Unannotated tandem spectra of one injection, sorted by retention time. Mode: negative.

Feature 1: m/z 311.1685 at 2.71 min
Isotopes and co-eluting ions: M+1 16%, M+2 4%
{"m_z": [311.169, 183.012],
 "intensity": [100, 4]}

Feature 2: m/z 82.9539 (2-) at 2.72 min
{"m_z": [82.954, 66.959],
 "intensity": [100, 4]}

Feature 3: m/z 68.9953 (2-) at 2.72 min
{"m_z": [68.995, 80.693, 59.281, 64.308, 58.723, 51.159],
 "intensity": [100, 1, 1, 1, 1, 1]}

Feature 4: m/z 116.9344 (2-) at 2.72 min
{"m_z": [116.934, 99.926],
 "intensity": [100, 41]}

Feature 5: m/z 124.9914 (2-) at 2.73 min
{"m_z": [96.960, 124.991, 96.993, 104.564, 102.511, 72.346, 52.498, 59.455, 110.866, 94.053, 101.724, 91.832, 70.293, 66.057],
 "intensity": [100, 88, 6, 4, 4, 4, 4, 4, 4, 4, 4, 3, 3, 3]}

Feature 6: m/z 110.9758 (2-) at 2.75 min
{"m_z": [110.976, 79.957, 95.952, 80.965],
 "intensity": [100, 9, 3, 1]}

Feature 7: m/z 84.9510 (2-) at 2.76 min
{"m_z": [84.951, 68.956, 87.927, 77.548, 74.392, 74.740, 91.841, 103.862, 80.650, 52.711, 55.412, 75.801, 60.300, 67.657],
 "intensity": [100, 1, 1, 1, 1, 1, 1, 1, 1, 1, 1, 1, 1, 1]}

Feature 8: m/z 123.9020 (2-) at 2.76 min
{"m_z": [123.902, 136.263, 77.163, 118.799, 70.402, 129.498, 62.228, 72.615, 70.002, 52.148, 67.225, 52.692, 65.664, 55.319],
 "intensity": [100, 1, 1, 1, 1, 1, 1, 1, 1, 1, 1, 1, 1, 1]}

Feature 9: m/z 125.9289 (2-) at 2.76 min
{"m_z": [125.929, 107.239, 89.424, 107.970, 82.025, 91.490, 108.595, 81.984, 63.835, 107.568, 77.917, 97.746, 68.029],
 "intensity": [100, 3, 3, 3, 3, 3, 3, 2, 2, 2, 2, 2, 2]}

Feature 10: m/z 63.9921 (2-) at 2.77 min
{"m_z": [63.992, 63.962],
 "intensity": [100, 2]}

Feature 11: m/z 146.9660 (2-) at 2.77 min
{"m_z": [61.988, 91.633, 146.966, 74.056, 123.130, 63.464, 68.106, 67.633, 71.605, 54.358, 63.651, 50.119],
 "intensity": [100, 8, 5, 4, 4, 3, 3, 3, 3, 3, 3, 3]}

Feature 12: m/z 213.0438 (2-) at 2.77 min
{"m_z": [213.044, 96.960, 185.038, 79.957, 210.345, 69.401, 160.852, 161.492, 209.594, 196.280, 59.794, 92.152, 126.967, 89.796],
 "intensity": [100, 36, 17, 2, 2, 2, 2, 2, 2, 2, 2, 2, 2, 2]}

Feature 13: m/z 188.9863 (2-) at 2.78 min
{"m_z": [109.030, 188.986, 80.965, 143.162, 192.770, 197.230, 121.954, 158.835, 119.054, 106.278, 66.859, 115.786, 136.917, 79.957],
 "intensity": [100, 98, 45, 11, 11, 10, 9, 9, 9, 9, 9, 9, 8, 8]}

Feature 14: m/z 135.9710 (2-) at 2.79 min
{"m_z": [135.971, 80.965, 109.942, 105.960, 147.536, 51.452, 122.199, 115.468, 88.577, 95.222, 68.750, 97.916, 50.901, 57.227],
 "intensity": [100, 6, 6, 3, 1, 1, 1, 1, 1, 1, 1, 1, 1, 1]}

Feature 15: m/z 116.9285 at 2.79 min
{"m_z": [116.929, 99.926, 73.029],
 "intensity": [100, 12, 1]}

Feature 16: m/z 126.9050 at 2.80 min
{"m_z": [126.905, 101.115, 51.926, 64.947],
 "intensity": [100, 1, 1, 1]}

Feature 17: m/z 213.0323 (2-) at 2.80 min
{"m_z": [213.033, 96.960, 185.038, 147.726, 99.352, 195.874, 197.753, 78.198, 87.671, 102.261, 94.270, 159.678, 79.957, 118.522],
 "intensity": [100, 40, 13, 2, 2, 2, 2, 2, 2, 2, 2, 2, 2, 2]}

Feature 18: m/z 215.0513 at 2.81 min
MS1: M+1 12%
{"m_z": [215.051, 145.002, 151.040, 149.970, 204.014, 194.243, 112.093, 110.854, 61.921, 73.053],
 "intensity": [100, 4, 3, 3, 3, 2, 2, 2, 2, 2]}

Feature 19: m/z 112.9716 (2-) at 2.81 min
{"m_z": [68.995, 112.972, 81.953],
 "intensity": [100, 49, 5]}

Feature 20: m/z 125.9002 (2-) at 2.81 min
{"m_z": [125.900, 131.395, 96.199, 56.688, 136.694, 72.315, 118.001, 122.796, 134.896, 136.018, 86.335, 141.664, 81.343, 142.597],
 "intensity": [100, 3, 2, 2, 2, 2, 2, 2, 2, 2, 2, 2, 2, 2]}

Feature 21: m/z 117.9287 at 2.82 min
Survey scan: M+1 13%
{"m_z": [117.929, 100.926, 70.873, 71.229, 58.280, 59.743, 58.245, 54.730],
 "intensity": [100, 13, 3, 2, 2, 2, 2, 2]}

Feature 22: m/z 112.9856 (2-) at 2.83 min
{"m_z": [68.995, 112.986, 81.953],
 "intensity": [100, 10, 7]}

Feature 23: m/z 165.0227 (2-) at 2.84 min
{"m_z": [96.960, 165.023],
 "intensity": [100, 90]}

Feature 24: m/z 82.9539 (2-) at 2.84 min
{"m_z": [82.954, 66.959],
 "intensity": [100, 3]}

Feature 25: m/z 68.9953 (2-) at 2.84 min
{"m_z": [68.995, 73.212, 88.594, 88.607, 55.778, 65.216, 75.572, 64.111, 51.368, 50.059],
 "intensity": [100, 2, 2, 2, 2, 1, 1, 1, 1, 1]}

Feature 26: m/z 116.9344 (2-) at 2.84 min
{"m_z": [116.935, 99.926, 73.029],
 "intensity": [100, 50, 4]}

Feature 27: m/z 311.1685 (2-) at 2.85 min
{"m_z": [311.169, 264.091, 96.960, 183.012, 91.633, 185.106, 213.520, 212.145, 230.662, 288.256, 228.731, 116.902, 75.917, 324.151],
 "intensity": [100, 12, 8, 2, 2, 2, 2, 2, 2, 1, 1, 1, 1, 1]}

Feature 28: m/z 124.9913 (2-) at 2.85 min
{"m_z": [124.992, 96.960, 95.934, 116.954, 113.136, 85.427, 99.835, 105.364, 72.150, 96.809, 94.473, 89.239, 60.949, 78.868],
 "intensity": [100, 90, 4, 4, 4, 4, 4, 4, 4, 4, 3, 3, 3, 3]}

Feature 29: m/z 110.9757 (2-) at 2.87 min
{"m_z": [110.976, 79.957, 95.952, 80.965],
 "intensity": [100, 9, 2, 2]}

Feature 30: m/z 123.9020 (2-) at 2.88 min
{"m_z": [123.902, 97.452, 65.600, 64.506, 57.900, 67.493, 67.809, 77.817, 64.320, 52.104, 70.380, 69.239],
 "intensity": [100, 1, 1, 1, 1, 1, 1, 1, 1, 1, 1, 1]}

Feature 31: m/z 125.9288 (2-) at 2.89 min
{"m_z": [125.929, 112.290, 85.181, 83.948, 50.404, 79.437, 69.508, 101.094, 65.642, 55.197],
 "intensity": [100, 2, 2, 2, 2, 2, 2, 2, 2, 1]}

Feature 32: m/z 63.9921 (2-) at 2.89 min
{"m_z": [63.992, 63.962],
 "intensity": [100, 1]}

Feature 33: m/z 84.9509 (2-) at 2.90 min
{"m_z": [84.951, 94.735, 91.634, 91.632, 68.956, 96.212, 50.043, 65.740, 75.646, 72.506, 81.614, 77.614, 75.129, 59.908],
 "intensity": [100, 2, 2, 2, 2, 1, 1, 1, 1, 1, 1, 1, 1, 1]}

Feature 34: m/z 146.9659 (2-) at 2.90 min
{"m_z": [61.988, 68.995, 155.430, 93.046, 150.517, 56.915, 169.210],
 "intensity": [100, 2, 2, 2, 2, 2, 2]}

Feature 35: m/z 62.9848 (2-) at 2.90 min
{"m_z": [62.985, 75.241, 67.422, 76.542, 70.613, 74.169],
 "intensity": [100, 1, 1, 1, 1, 1]}

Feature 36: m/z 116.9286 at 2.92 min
{"m_z": [116.929, 99.926],
 "intensity": [100, 12]}

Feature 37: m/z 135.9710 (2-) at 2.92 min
{"m_z": [135.971, 80.965, 109.942, 105.960, 112.716, 85.673],
 "intensity": [100, 6, 5, 1, 1, 1]}

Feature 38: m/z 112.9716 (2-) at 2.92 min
{"m_z": [112.972, 68.995, 81.953, 97.948],
 "intensity": [100, 88, 9, 3]}

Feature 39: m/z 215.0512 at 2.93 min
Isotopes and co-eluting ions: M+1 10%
{"m_z": [215.051, 143.899, 146.837, 124.910, 68.881, 75.894, 152.874, 97.890],
 "intensity": [100, 2, 2, 2, 2, 2, 2, 2]}

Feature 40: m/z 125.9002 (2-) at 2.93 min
{"m_z": [125.900, 119.642, 112.810, 120.670, 75.025, 98.630, 107.269, 61.340, 137.654, 70.860, 62.879, 57.125, 56.738, 91.323],
 "intensity": [100, 3, 2, 2, 2, 2, 2, 2, 2, 2, 2, 2, 2, 2]}

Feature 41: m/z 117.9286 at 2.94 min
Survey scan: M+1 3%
{"m_z": [117.929, 100.926, 115.992, 54.080],
 "intensity": [100, 11, 2, 1]}

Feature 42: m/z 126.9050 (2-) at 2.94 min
{"m_z": [126.905, 91.634, 91.632, 117.744, 107.704, 93.566, 64.731, 57.520, 55.617, 65.795, 91.174, 59.873, 68.726, 58.600],
 "intensity": [100, 4, 3, 2, 2, 2, 2, 2, 2, 2, 2, 2, 2, 2]}

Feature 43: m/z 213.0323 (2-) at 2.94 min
{"m_z": [213.033, 96.960, 185.038, 217.375, 166.591, 89.951, 65.794, 76.387, 127.869, 86.673, 57.276, 66.400, 76.347, 69.056],
 "intensity": [100, 99, 21, 6, 5, 5, 5, 5, 4, 4, 4, 4, 4, 4]}

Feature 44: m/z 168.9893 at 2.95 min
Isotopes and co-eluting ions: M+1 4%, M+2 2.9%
{"m_z": [168.990, 125.097, 113.989, 58.930],
 "intensity": [100, 17, 13, 10]}

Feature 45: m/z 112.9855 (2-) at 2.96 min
{"m_z": [68.995, 81.953],
 "intensity": [100, 11]}

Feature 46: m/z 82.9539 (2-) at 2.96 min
{"m_z": [82.954, 66.959, 91.634, 91.631, 95.528],
 "intensity": [100, 5, 1, 1, 1]}

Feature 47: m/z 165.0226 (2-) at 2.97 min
{"m_z": [96.960, 165.023, 121.030, 167.980, 95.952, 137.474, 154.030, 150.050, 180.642, 118.228, 181.470, 58.212, 53.333, 58.074],
 "intensity": [100, 76, 7, 4, 4, 4, 3, 3, 3, 3, 3, 3, 3, 3]}

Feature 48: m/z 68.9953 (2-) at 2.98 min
{"m_z": [68.995, 75.060, 81.459, 61.815, 73.528, 79.194, 82.082, 75.132, 51.285, 51.269],
 "intensity": [100, 3, 3, 3, 2, 2, 2, 2, 2, 2]}

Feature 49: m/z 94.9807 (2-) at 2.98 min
{"m_z": [94.981, 79.957, 66.066, 112.000, 61.720, 101.833, 101.103, 54.998, 57.167, 52.904, 58.185, 63.706, 73.163, 55.489],
 "intensity": [100, 28, 1, 1, 1, 1, 1, 1, 1, 1, 1, 1, 1, 1]}

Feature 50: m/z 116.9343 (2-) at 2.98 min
{"m_z": [116.934, 99.926],
 "intensity": [100, 61]}

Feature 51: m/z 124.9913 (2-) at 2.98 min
{"m_z": [96.960, 124.992, 112.900, 95.934, 140.535, 57.388, 82.236],
 "intensity": [100, 87, 5, 5, 5, 4, 4]}

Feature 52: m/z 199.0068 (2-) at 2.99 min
{"m_z": [199.007, 135.045, 115.210, 96.960, 140.263, 151.438, 119.455, 182.191, 212.154, 106.564, 117.909, 112.459, 106.261, 77.522],
 "intensity": [100, 17, 6, 5, 4, 4, 4, 4, 4, 4, 4, 4, 4, 3]}

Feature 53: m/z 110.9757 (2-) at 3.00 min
{"m_z": [110.976, 79.957, 95.952, 80.965],
 "intensity": [100, 9, 2, 2]}

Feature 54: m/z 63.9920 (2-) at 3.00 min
{"m_z": [63.992],
 "intensity": [100]}

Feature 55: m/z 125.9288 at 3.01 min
{"m_z": [125.929, 65.906, 57.900],
 "intensity": [100, 2, 1]}

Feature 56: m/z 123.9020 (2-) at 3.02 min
{"m_z": [123.902, 129.044, 103.534, 138.611, 57.893, 113.168, 93.897, 57.372, 92.711, 90.641, 64.626, 78.927, 69.845, 75.767],
 "intensity": [100, 1, 1, 1, 1, 1, 1, 1, 1, 1, 1, 1, 1, 1]}

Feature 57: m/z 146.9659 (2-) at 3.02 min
{"m_z": [61.988, 146.967, 117.171, 92.007, 133.147, 61.191, 51.603, 99.573, 130.410, 131.196, 64.542, 83.453, 71.019, 56.137],
 "intensity": [100, 5, 5, 5, 5, 5, 5, 5, 5, 4, 4, 4, 4, 4]}

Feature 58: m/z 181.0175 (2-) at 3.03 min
{"m_z": [181.018, 96.960, 79.957, 148.991, 151.007, 191.612, 161.553, 168.289, 93.421, 161.704, 171.080, 87.825, 103.014, 89.052],
 "intensity": [100, 39, 24, 12, 12, 7, 7, 6, 6, 6, 6, 5, 5, 5]}

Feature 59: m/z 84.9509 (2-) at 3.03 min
{"m_z": [84.951, 61.778, 67.482, 63.413, 68.956, 62.427, 96.853, 78.664, 64.205, 54.207, 57.303],
 "intensity": [100, 1, 1, 1, 1, 1, 1, 1, 1, 1, 1]}

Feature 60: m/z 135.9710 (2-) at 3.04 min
{"m_z": [135.971, 80.965, 109.942, 105.961],
 "intensity": [100, 5, 4, 1]}

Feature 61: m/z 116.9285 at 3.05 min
{"m_z": [116.929, 99.926],
 "intensity": [100, 11]}

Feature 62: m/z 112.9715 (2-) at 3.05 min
{"m_z": [112.972, 68.995, 81.953, 82.961, 97.948],
 "intensity": [100, 49, 10, 1, 1]}

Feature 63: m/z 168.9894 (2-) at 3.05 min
{"m_z": [168.989, 91.633, 172.830, 102.408, 84.409, 93.736, 60.005, 117.207, 65.164, 79.411, 50.238, 63.661, 75.715, 59.604],
 "intensity": [100, 12, 12, 12, 11, 11, 11, 11, 11, 11, 10, 10, 10, 9]}

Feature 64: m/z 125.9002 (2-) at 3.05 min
{"m_z": [125.900, 96.232, 70.505, 129.915, 54.091, 91.724, 95.260, 80.374, 57.472, 50.251],
 "intensity": [100, 2, 2, 2, 2, 1, 1, 1, 1, 1]}

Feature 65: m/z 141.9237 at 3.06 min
{"m_z": [99.926, 109.934, 141.924, 119.855],
 "intensity": [100, 74, 48, 4]}

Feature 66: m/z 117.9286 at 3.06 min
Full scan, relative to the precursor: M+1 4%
{"m_z": [117.929, 100.926, 103.627, 51.324, 57.932, 80.597, 60.651, 57.834, 71.775, 74.256, 61.419],
 "intensity": [100, 5, 2, 2, 2, 2, 2, 2, 2, 2, 2]}

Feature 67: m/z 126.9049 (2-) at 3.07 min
{"m_z": [126.905, 56.687, 76.993, 112.504, 68.034],
 "intensity": [100, 3, 3, 3, 3]}

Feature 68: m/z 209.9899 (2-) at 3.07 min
{"m_z": [80.965, 209.990, 133.992, 106.633, 166.465, 85.215, 53.790, 143.052, 113.432, 110.991, 86.278, 65.225, 137.122, 56.112],
 "intensity": [100, 55, 13, 7, 6, 6, 6, 6, 6, 6, 5, 5, 5, 4]}

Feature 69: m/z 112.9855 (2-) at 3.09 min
{"m_z": [68.995, 81.953, 97.948, 100.262, 82.961, 95.952],
 "intensity": [100, 28, 4, 3, 2, 2]}

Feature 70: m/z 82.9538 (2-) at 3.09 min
{"m_z": [82.954, 66.959, 91.634, 55.980, 50.094, 71.442, 66.183, 59.458, 55.050, 59.092, 50.156, 60.037],
 "intensity": [100, 3, 1, 1, 1, 1, 1, 1, 1, 1, 1, 1]}

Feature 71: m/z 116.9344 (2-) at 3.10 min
{"m_z": [116.935, 99.926],
 "intensity": [100, 68]}

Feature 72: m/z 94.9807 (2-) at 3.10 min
{"m_z": [94.981, 79.957, 109.799, 63.296, 73.279, 79.736, 58.065, 60.550, 58.097, 67.063, 56.505, 51.788],
 "intensity": [100, 31, 2, 2, 2, 1, 1, 1, 1, 1, 1, 1]}

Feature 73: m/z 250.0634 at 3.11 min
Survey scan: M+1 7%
{"m_z": [250.063, 224.232, 162.134, 85.944, 107.932, 137.999, 53.946, 78.921],
 "intensity": [100, 17, 17, 16, 15, 14, 14, 13]}

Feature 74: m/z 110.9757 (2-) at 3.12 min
{"m_z": [110.976, 79.957, 95.952, 80.965],
 "intensity": [100, 9, 2, 2]}

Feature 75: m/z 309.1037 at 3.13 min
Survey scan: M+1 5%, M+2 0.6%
{"m_z": [309.104, 252.070, 162.028, 161.025, 163.029, 251.067, 57.034, 250.063, 58.037, 225.083],
 "intensity": [100, 63, 61, 43, 36, 21, 16, 7, 5, 4]}

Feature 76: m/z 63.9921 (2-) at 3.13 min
{"m_z": [63.992],
 "intensity": [100]}

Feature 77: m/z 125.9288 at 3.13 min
{"m_z": [125.929, 51.063, 67.915],
 "intensity": [100, 1, 1]}

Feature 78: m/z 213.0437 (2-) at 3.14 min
{"m_z": [213.044, 96.960, 222.637, 226.857, 164.495, 224.209, 179.045, 168.892, 155.437, 76.535, 167.633, 61.484, 73.969, 85.681],
 "intensity": [100, 40, 3, 3, 3, 3, 2, 2, 2, 2, 2, 2, 2, 2]}

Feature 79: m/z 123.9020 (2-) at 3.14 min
{"m_z": [123.902, 91.633, 134.817, 98.136, 136.206, 137.523, 117.770, 121.596, 96.301, 94.832, 52.977, 67.308, 54.006],
 "intensity": [100, 2, 1, 1, 1, 1, 1, 1, 1, 1, 1, 1, 1]}

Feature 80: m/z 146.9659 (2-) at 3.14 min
{"m_z": [61.988],
 "intensity": [100]}

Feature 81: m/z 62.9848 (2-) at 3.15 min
{"m_z": [62.985, 62.992],
 "intensity": [100, 32]}

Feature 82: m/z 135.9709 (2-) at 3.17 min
{"m_z": [135.971, 80.965, 109.942, 105.960, 79.957],
 "intensity": [100, 7, 3, 2, 1]}

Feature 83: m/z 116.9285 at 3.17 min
{"m_z": [116.929, 99.926],
 "intensity": [100, 10]}

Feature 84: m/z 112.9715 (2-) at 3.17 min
{"m_z": [112.972, 68.995, 81.953, 97.948, 82.961, 81.961, 96.210, 72.638, 55.208, 92.545, 79.561, 58.942, 75.313, 63.671],
 "intensity": [100, 13, 5, 1, 1, 1, 1, 1, 1, 1, 1, 1, 1, 1]}

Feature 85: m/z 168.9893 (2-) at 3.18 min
{"m_z": [168.989, 135.410, 188.869, 138.997, 74.487, 78.994, 97.959, 115.952, 73.930, 76.682, 51.762, 51.504, 53.729],
 "intensity": [100, 8, 8, 7, 7, 7, 7, 6, 6, 6, 5, 5, 5]}

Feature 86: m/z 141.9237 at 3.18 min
{"m_z": [99.926, 109.934, 141.924, 95.089, 53.981, 101.044, 97.915],
 "intensity": [100, 58, 31, 3, 3, 3, 2]}

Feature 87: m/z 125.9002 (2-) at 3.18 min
{"m_z": [125.900, 91.633, 96.037, 60.362, 79.546, 67.500, 54.450, 71.122, 58.079, 61.525, 60.958, 54.425, 51.645],
 "intensity": [100, 3, 2, 2, 2, 1, 1, 1, 1, 1, 1, 1, 1]}

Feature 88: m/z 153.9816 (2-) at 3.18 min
{"m_z": [80.965, 153.982, 171.408, 130.596, 115.382, 144.987, 171.455, 60.334, 83.611, 80.259, 94.882, 103.748, 91.236, 64.449],
 "intensity": [100, 27, 4, 3, 3, 3, 3, 3, 3, 3, 3, 3, 3, 3]}

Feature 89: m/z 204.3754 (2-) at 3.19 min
{"m_z": [91.633, 216.555, 220.287, 147.335, 169.823, 165.430, 50.808, 111.993, 83.023, 69.581, 134.053, 83.686, 53.009, 58.846],
 "intensity": [100, 94, 72, 72, 69, 68, 65, 64, 63, 63, 63, 60, 60, 59]}

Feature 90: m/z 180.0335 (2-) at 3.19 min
{"m_z": [180.034, 79.957, 116.072, 184.959, 166.225, 125.603, 115.419, 105.682, 114.671, 110.733, 83.304, 57.298, 70.776, 72.828],
 "intensity": [100, 83, 49, 10, 9, 9, 8, 8, 8, 8, 8, 8, 8, 8]}

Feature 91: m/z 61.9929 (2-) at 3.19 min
{"m_z": [61.988],
 "intensity": [100]}

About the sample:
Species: Mus musculus
Mass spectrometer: Thermo Exactive Plus Orbitrap
Study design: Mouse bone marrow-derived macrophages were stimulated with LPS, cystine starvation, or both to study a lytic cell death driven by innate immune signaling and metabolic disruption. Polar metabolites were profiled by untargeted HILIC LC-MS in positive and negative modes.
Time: 9 h
Genotype: wild type
Treatment: cystine starvation plus LPS
Material: bone marrow-derived macrophages
Method: HILIC, negative mode
Dataset: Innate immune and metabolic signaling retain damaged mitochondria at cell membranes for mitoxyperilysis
